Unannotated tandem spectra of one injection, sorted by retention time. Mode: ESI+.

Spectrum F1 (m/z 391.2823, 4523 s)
big peaks [33-100%]: m/z 149.0291,279.1345
mid-size peaks [8-33%]: m/z 113.1185,167.0307,261.1960

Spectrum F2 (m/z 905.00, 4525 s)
big peaks [33-100%]: m/z 887.8709
mid-size peaks [8-33%]: m/z 605.6929,886.4551
small peaks [0-8%]: m/z 356.4404,577.6678,603.6598

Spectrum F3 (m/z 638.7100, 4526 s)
big peaks [33-100%]: m/z 356.4398,357.4075,358.3857
small peaks [0-8%]: m/z 619.8088,620.6915

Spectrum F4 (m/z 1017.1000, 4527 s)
big peaks [33-100%]: m/z 982.1725,999.1581,1000.1029
mid-size peaks [8-33%]: m/z 605.7494,661.7274,689.4706,715.7967,717.7690,941.2068,942.1614,961.0325,964.1868,981.3731
small peaks [0-8%]: m/z 217.1838,702.8411,954.2208,961.9886,965.2220

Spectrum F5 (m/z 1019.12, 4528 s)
big peaks [33-100%]: m/z 97.1002,109.1006,193.8113,214.9277,233.1355,488.1565,529.5801,558.3451,605.5552,717.6606,719.6823,919.3096

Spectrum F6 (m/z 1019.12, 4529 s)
big peaks [33-100%]: m/z 1001.0997
mid-size peaks [8-33%]: m/z 605.5873,689.6684,717.7363,719.7955,745.7578,983.0579,984.1981,1019.1204
small peaks [0-8%]: m/z 633.6718,691.6806,773.7874,963.9467,970.1989,1002.1208

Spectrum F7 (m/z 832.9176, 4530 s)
big peaks [33-100%]: m/z 184.0728,832.9208
mid-size peaks [8-33%]: m/z 300.3247,356.3881,814.9086
small peaks [0-8%]: m/z 268.2982,272.2931,282.3170,296.3299,328.3576,338.3747,352.3964,362.0832,534.6979,737.3000

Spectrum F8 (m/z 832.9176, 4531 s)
big peaks [33-100%]: m/z 814.9843,815.9716
mid-size peaks [8-33%]: m/z 184.0595,300.3669,356.4297,787.0019
small peaks [0-8%]: m/z 800.9635

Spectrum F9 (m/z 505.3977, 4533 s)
big peaks [33-100%]: m/z 487.5417
mid-size peaks [8-33%]: m/z 137.1232,151.1270,169.1108,252.1811,366.3639,378.0179,406.2261,431.4313,446.5324,469.5145,488.2877,497.1452
small peaks [0-8%]: m/z 211.0557,281.1767,429.4190,432.4381,470.4407

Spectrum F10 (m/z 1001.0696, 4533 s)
big peaks [33-100%]: m/z 108.0076,123.0279,183.8970,283.0532,286.3009,300.1071,403.7243,427.1398,504.8562,554.1969,602.9680,605.7968,798.2944,927.0283,983.0903

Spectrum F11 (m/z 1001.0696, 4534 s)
big peaks [33-100%]: m/z 966.0839
mid-size peaks [8-33%]: m/z 927.1917,948.1254,983.2032,984.1540

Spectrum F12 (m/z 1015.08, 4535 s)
big peaks [33-100%]: m/z 980.2313,997.2285,998.1968
mid-size peaks [8-33%]: m/z 687.8162,715.6883,962.2241,969.3489,979.2114,981.2843,985.2662
small peaks [0-8%]: m/z 605.4804,659.8323,690.7173,713.7699,747.0309,860.1703,902.1721,959.1534

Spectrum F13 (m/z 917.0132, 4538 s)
big peaks [33-100%]: m/z 899.1234,900.0175
mid-size peaks [8-33%]: m/z 881.9982
small peaks [0-8%]: m/z 818.9263,880.9084,898.0975

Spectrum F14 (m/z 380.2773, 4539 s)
big peaks [33-100%]: m/z 362.2578
mid-size peaks [8-33%]: m/z 95.0871,201.2086,211.1441,296.3050,303.2651,306.1841,320.2207,320.9376,334.2692,335.3438,344.3729,361.6577
small peaks [0-8%]: m/z 193.2234,283.2794,319.1526,338.3866,352.3918

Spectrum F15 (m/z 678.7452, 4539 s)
big peaks [33-100%]: m/z 272.2941,300.3252,678.7478
mid-size peaks [8-33%]: m/z 310.3459,338.3771,356.3876
small peaks [0-8%]: m/z 282.3145,340.3929,352.3930,548.6116

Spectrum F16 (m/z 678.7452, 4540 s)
big peaks [33-100%]: m/z 272.3061,300.3321
mid-size peaks [8-33%]: m/z 356.4103,661.6921
small peaks [0-8%]: m/z 548.6675,590.7595,660.8401

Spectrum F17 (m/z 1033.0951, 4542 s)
big peaks [33-100%]: m/z 759.7857,761.8594,998.1345,999.8819,1015.3556,1016.0955
mid-size peaks [8-33%]: m/z 537.5485,661.7677,703.8126,731.9395,745.8903,773.6988,950.1497,968.1680,970.1306,977.0304,980.1659,984.2686

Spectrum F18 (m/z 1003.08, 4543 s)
big peaks [33-100%]: m/z 968.1929,986.2539
mid-size peaks [8-33%]: m/z 950.1750,967.4754,985.1908
small peaks [0-8%]: m/z 929.4054,946.9370

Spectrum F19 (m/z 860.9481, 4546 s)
big peaks [33-100%]: m/z 843.9706
mid-size peaks [8-33%]: m/z 843.0026
small peaks [0-8%]: m/z 356.3593

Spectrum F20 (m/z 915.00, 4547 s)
big peaks [33-100%]: m/z 897.0323,897.9855
mid-size peaks [8-33%]: m/z 817.0073,879.9758
small peaks [0-8%]: m/z 578.7965,830.8554,856.8864,878.8429,881.0862

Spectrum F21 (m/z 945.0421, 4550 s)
big peaks [33-100%]: m/z 927.2269,928.0292
mid-size peaks [8-33%]: m/z 926.2313
small peaks [0-8%]: m/z 370.3687,910.1165

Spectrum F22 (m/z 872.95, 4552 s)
big peaks [33-100%]: m/z 854.9745,855.9492
mid-size peaks [8-33%]: m/z 687.6929,837.0337,838.0917
small peaks [0-8%]: m/z 308.3092,548.7105,550.7215,561.6658,562.6271,575.5956,577.7115,603.8710,604.7423,617.5652,815.0981,839.0864,842.9955

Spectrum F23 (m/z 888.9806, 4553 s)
big peaks [33-100%]: m/z 871.1860,871.9979
small peaks [0-8%]: m/z 300.3300,589.7442,603.8029,854.0222,855.1770,870.1738

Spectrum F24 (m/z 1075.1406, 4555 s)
big peaks [33-100%]: m/z 689.7413,690.7664,997.9651,1010.1109,1027.7905,1040.1460,1057.2024,1058.2057
mid-size peaks [8-33%]: m/z 662.7120,663.6575,691.6636,774.9166,775.9183,801.7906,992.1363,1003.8955,1012.2385,1022.1064

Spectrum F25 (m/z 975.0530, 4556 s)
big peaks [33-100%]: m/z 958.0480
mid-size peaks [8-33%]: m/z 957.2438
small peaks [0-8%]: m/z 201.1030,912.0313

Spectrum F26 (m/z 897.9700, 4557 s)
big peaks [33-100%]: m/z 880.0471
mid-size peaks [8-33%]: m/z 505.5689,603.6992,631.7112,645.8597,659.8140,673.7557,687.7380,701.7878,715.8231,729.8818,757.9066,771.8917,799.9357,813.9177,827.8804,842.0707,871.1533

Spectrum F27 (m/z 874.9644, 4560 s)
big peaks [33-100%]: m/z 857.1396,858.0189
small peaks [0-8%]: m/z 575.6126,577.6962,601.7134,689.7277,840.0453,856.2033

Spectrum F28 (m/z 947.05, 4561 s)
big peaks [33-100%]: m/z 929.9047
small peaks [0-8%]: m/z 928.3854

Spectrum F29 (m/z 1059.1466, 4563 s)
big peaks [33-100%]: m/z 1024.1923,1041.1438,1042.1907
mid-size peaks [8-33%]: m/z 1006.1292,1023.1864
small peaks [0-8%]: m/z 549.4896,720.8198,759.6431,984.1054,989.0895,996.2484,1001.9819,1004.0922,1027.0347,1031.2482

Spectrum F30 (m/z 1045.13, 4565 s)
big peaks [33-100%]: m/z 1010.1501,1028.2117
mid-size peaks [8-33%]: m/z 992.2542,1027.1792
small peaks [0-8%]: m/z 971.3313,989.1257

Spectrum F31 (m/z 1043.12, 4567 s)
big peaks [33-100%]: m/z 1008.1393
mid-size peaks [8-33%]: m/z 969.3064,990.2849,1025.2328,1026.2791

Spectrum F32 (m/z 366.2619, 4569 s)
big peaks [33-100%]: m/z 309.0167
mid-size peaks [8-33%]: m/z 163.0857,322.6667,340.2426,348.3994,349.3504
small peaks [0-8%]: m/z 88.1111,205.1569,208.2142,259.3112,282.3452,310.3321,320.2771,325.1984,330.2729,350.1346

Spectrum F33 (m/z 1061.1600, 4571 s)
big peaks [33-100%]: m/z 1043.1453
mid-size peaks [8-33%]: m/z 1025.2517,1026.2371,1044.1497
small peaks [0-8%]: m/z 1006.0283

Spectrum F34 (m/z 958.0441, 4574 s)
big peaks [33-100%]: m/z 941.4208,942.1509
mid-size peaks [8-33%]: m/z 924.2162,940.6638
small peaks [0-8%]: m/z 300.2995,342.4111,631.8198,659.8314,861.1014,922.9569

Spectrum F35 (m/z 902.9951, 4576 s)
big peaks [33-100%]: m/z 885.1307,886.0035
mid-size peaks [8-33%]: m/z 590.6636,603.5365
small peaks [0-8%]: m/z 591.7590,646.7631,647.8506

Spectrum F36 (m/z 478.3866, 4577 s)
big peaks [33-100%]: m/z 460.3135,461.1831
mid-size peaks [8-33%]: m/z 168.0363,279.2876,418.4179,419.0689,419.9813,421.2964,422.3700,432.3611,443.4257,450.6772
small peaks [0-8%]: m/z 123.0931,150.0151,181.1897,341.0877,437.2916,446.3601

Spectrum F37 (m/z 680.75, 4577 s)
big peaks [33-100%]: m/z 356.3878,357.3908,358.3938
small peaks [0-8%]: m/z 339.3801

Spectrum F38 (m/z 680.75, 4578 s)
big peaks [33-100%]: m/z 356.4377,357.4090,358.3984

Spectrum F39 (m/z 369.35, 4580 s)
big peaks [33-100%]: m/z 369.3508
mid-size peaks [8-33%]: m/z 135.1165,147.1164,161.1320,175.1475
small peaks [0-8%]: m/z 95.0850,109.1006,123.1164,149.1320,189.1632,203.1787,215.1788,229.1941,233.2258,243.2099,257.2255,259.2411,287.2727

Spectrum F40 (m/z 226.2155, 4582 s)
big peaks [33-100%]: m/z 72.0878,86.1221,100.1338,180.1946,208.2610
mid-size peaks [8-33%]: m/z 57.9046,152.1674,184.0561,184.9938
small peaks [0-8%]: m/z 123.1064,125.0029,137.1343,141.1704,155.1083,164.8583,181.1521

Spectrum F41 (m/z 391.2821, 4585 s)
big peaks [33-100%]: m/z 149.0383,279.1741
mid-size peaks [8-33%]: m/z 113.1096,167.0413,261.0950

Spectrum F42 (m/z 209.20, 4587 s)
big peaks [33-100%]: m/z 149.0563,167.0256,190.9772

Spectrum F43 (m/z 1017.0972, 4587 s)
big peaks [33-100%]: m/z 201.1259
mid-size peaks [8-33%]: m/z 180.8813,182.1861,212.1002,333.0728,366.6542,383.9183,390.4622,450.9315,461.3819,580.7104,656.5104,662.8573

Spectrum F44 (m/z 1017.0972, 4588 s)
big peaks [33-100%]: m/z 1000.0473

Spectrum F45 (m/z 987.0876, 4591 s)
big peaks [33-100%]: m/z 969.2791,970.1401
mid-size peaks [8-33%]: m/z 631.5902,659.7397,968.2441
small peaks [0-8%]: m/z 286.2894,295.3493,557.6577,604.8593,687.6745,715.8944,726.8627,799.7982,815.9981,929.1255,951.0366,952.0771,955.2012

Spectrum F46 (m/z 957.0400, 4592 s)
big peaks [33-100%]: m/z 939.0794,940.1251
mid-size peaks [8-33%]: m/z 922.1218
small peaks [0-8%]: m/z 648.9695,859.0230,920.9302

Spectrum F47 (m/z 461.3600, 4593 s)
big peaks [33-100%]: m/z 99.0928,141.0934,155.1382,289.1554,303.0927,307.2261,321.1877
mid-size peaks [8-33%]: m/z 149.0417
small peaks [0-8%]: m/z 113.0518,167.0635,288.2657,443.4484,444.3573

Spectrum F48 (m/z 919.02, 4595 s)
big peaks [33-100%]: m/z 901.1716,902.2117
mid-size peaks [8-33%]: m/z 900.4607
small peaks [0-8%]: m/z 563.0364,590.8037,594.8599,605.7483,607.7538,619.7451,638.9076,647.8097,680.9236,733.6489,802.9188,873.2477,884.2417,887.2970

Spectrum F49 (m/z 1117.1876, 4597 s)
big peaks [33-100%]: m/z 1052.3080,1064.3282,1082.2839,1099.2384
mid-size peaks [8-33%]: m/z 1010.0514,1044.6504,1046.2400,1048.4221,1054.2968,1061.2877,1066.1698,1080.3834,1081.2784,1100.2081
small peaks [0-8%]: m/z 829.9398,1050.2505,1071.0250,1073.5469

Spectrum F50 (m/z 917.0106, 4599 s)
big peaks [33-100%]: m/z 899.0921,900.1035
small peaks [0-8%]: m/z 882.0933

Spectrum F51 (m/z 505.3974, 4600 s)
big peaks [33-100%]: m/z 487.4915,488.5340
mid-size peaks [8-33%]: m/z 123.0994,191.2151,207.2039,217.1543,283.1650,295.3034,301.3264,329.1669,341.2175,363.8405,399.0659,406.4284,408.3173,447.2539,477.3893,497.1348

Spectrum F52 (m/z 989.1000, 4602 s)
big peaks [33-100%]: m/z 972.0184,989.0883
mid-size peaks [8-33%]: m/z 356.4322,971.1032
small peaks [0-8%]: m/z 211.2359,300.3518,661.6821,689.7177,792.5227,835.0657,868.0087,892.0858,930.0111,949.0997,970.0734

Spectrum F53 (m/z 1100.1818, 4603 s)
big peaks [33-100%]: m/z 1066.1976,1083.1908,1084.2537
mid-size peaks [8-33%]: m/z 801.8838,1048.2634
small peaks [0-8%]: m/z 295.3187,687.6583,714.9430,732.6822,771.8262,830.2023,845.7433,897.1053,1025.2493,1026.1450,1055.0109,1065.5033,1066.9398

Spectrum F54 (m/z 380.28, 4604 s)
big peaks [33-100%]: m/z 90.9517,174.0000,346.0394

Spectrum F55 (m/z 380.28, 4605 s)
big peaks [33-100%]: m/z 362.4053,363.3604
mid-size peaks [8-33%]: m/z 137.1697,231.1599,263.0647,264.2804,288.3610,320.3858,321.2765,322.1895,335.7367
small peaks [0-8%]: m/z 192.1808,268.2264,281.2134,283.1221,295.2926,344.2495,371.8090

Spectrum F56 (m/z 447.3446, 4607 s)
big peaks [33-100%]: m/z 141.1359,289.1054,307.2228
mid-size peaks [8-33%]: m/z 85.1176,99.1170
small peaks [0-8%]: m/z 149.0144

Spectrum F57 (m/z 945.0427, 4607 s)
big peaks [33-100%]: m/z 928.1343
mid-size peaks [8-33%]: m/z 927.3403
small peaks [0-8%]: m/z 926.4672

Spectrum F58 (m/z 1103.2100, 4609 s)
big peaks [33-100%]: m/z 1085.2777
mid-size peaks [8-33%]: m/z 1067.2188,1068.4158,1086.3417
small peaks [0-8%]: m/z 1048.0389,1050.1720,1084.0645

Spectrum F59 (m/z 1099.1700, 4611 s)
big peaks [33-100%]: m/z 1064.1555,1081.2959,1082.2605
mid-size peaks [8-33%]: m/z 325.2630,1046.2648,1063.2646,1065.1455,1067.1871
small peaks [0-8%]: m/z 255.2419,367.3840,409.3840,423.4433,577.7020,815.1508,928.0368,1025.3778,1026.0957,1070.3790

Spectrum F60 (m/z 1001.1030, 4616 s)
big peaks [33-100%]: m/z 984.1205
mid-size peaks [8-33%]: m/z 903.0970,966.2748,983.1844
small peaks [0-8%]: m/z 342.3279,407.4542,880.2104,902.1158,927.2549,943.0593,945.1246,965.4349,977.7454,981.2189

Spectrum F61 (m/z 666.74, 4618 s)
big peaks [33-100%]: m/z 666.7382
mid-size peaks [8-33%]: m/z 352.3933,353.3966,647.7242
small peaks [0-8%]: m/z 282.3151,283.3180,284.3222,338.3777,339.3811,340.3836,354.3996,356.3888,357.3913,577.6498,578.6490,596.6615,648.7281

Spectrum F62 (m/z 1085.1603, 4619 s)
big peaks [33-100%]: m/z 93.0005,115.9433,118.9913,160.8994,194.1774,217.0329,295.0084,382.1572,474.6557,516.1273,665.3110,673.2100,785.2136,1011.1375

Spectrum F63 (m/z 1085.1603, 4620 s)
big peaks [33-100%]: m/z 1050.1514
mid-size peaks [8-33%]: m/z 1032.1342,1067.2146,1068.2222
small peaks [0-8%]: m/z 1011.1979

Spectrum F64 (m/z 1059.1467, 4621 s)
big peaks [33-100%]: m/z 201.1273
mid-size peaks [8-33%]: m/z 96.0349,109.1013,220.2573,258.7522,275.0625,297.1100,318.9542,337.0139,368.0218,402.3016,490.8420,591.4984,600.4946,603.4318,829.2777,867.5718

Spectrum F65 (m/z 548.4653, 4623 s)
big peaks [33-100%]: m/z 264.2668,490.3338
mid-size peaks [8-33%]: m/z 154.8561,237.7879,237.8013,301.1293,346.1478,351.2196,425.3981,533.0389

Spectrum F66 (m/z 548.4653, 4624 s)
big peaks [33-100%]: m/z 490.4330,530.6024,531.4435
mid-size peaks [8-33%]: m/z 179.1089,264.2039,282.2766,305.2006,341.3217,367.8091,379.9557,472.2069,491.3504,492.5322,503.1776,513.2374
small peaks [0-8%]: m/z 355.1142,448.4381,540.0760

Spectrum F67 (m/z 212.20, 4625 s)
big peaks [33-100%]: m/z 152.1503,166.2049,194.1919,195.1143
mid-size peaks [8-33%]: m/z 150.1606,154.1755,169.8563,171.0118,179.2007,180.2236
small peaks [0-8%]: m/z 112.1215,140.1612,189.1004

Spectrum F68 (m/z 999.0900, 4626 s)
big peaks [33-100%]: m/z 981.1987,982.1254,999.0964
mid-size peaks [8-33%]: m/z 901.0528,964.1611
small peaks [0-8%]: m/z 941.1023,942.1835,943.0072,953.1298,956.9779,963.1288,969.2704,980.2320

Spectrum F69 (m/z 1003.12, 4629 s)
big peaks [33-100%]: m/z 985.2003,986.0742
mid-size peaks [8-33%]: m/z 323.9474,858.7964,935.9958,947.0900,967.1822
small peaks [0-8%]: m/z 296.2615,357.3387,358.2130,370.2236,574.9968,703.7294,723.8420,874.1115,891.5251,913.1230,946.2297

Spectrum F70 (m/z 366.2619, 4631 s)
big peaks [33-100%]: m/z 309.1376,348.3704,349.3854
mid-size peaks [8-33%]: m/z 311.1503,313.2831,321.2672,322.2892,325.1410,340.2073
small peaks [0-8%]: m/z 94.1252,126.1619,177.1815,241.2256,246.2479,255.2822,270.2535,305.1789,339.3594

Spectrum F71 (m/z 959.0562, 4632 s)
big peaks [33-100%]: m/z 941.2144,942.1733
mid-size peaks [8-33%]: m/z 646.8163,647.8582

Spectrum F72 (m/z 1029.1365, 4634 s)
big peaks [33-100%]: m/z 1011.1965,1012.1735
mid-size peaks [8-33%]: m/z 994.0957
small peaks [0-8%]: m/z 225.1985,253.2315,758.6967,899.4149,922.2424,927.6455,971.1014,993.2712,997.2396,998.9975,1010.1998

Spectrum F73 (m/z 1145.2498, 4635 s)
big peaks [33-100%]: m/z 1127.2480,1145.2478
mid-size peaks [8-33%]: m/z 892.6291,1033.3867,1090.0820
small peaks [0-8%]: m/z 607.7327,850.1025,877.0350,1052.3417,1066.2616,1069.3418,1096.3075,1103.6073,1109.7588,1110.4053,1128.1805,1128.8051,1142.4280

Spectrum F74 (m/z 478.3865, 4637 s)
big peaks [33-100%]: m/z 460.3486,461.4663
mid-size peaks [8-33%]: m/z 102.1385,168.0967,348.7741,367.2272,370.4080,391.8755,419.1971,422.4527,433.4931,436.3765,448.1375,459.6510
small peaks [0-8%]: m/z 123.1282,212.1328,401.2503,421.2546

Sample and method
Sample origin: Homo sapiens
Acquired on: LTQ Orbitrap Velos
Preparation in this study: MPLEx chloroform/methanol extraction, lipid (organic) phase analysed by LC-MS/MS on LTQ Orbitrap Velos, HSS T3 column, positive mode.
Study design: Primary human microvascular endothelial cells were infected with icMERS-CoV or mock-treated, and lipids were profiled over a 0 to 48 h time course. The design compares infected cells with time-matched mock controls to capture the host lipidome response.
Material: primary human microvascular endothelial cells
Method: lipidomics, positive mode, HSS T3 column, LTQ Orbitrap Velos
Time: 12 h
Extract: MPLEx chloroform phase (lipids)
Treatment: mock infection
Study: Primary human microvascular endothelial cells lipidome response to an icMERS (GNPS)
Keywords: omics, lipidomics, MERS-CoV
Accession: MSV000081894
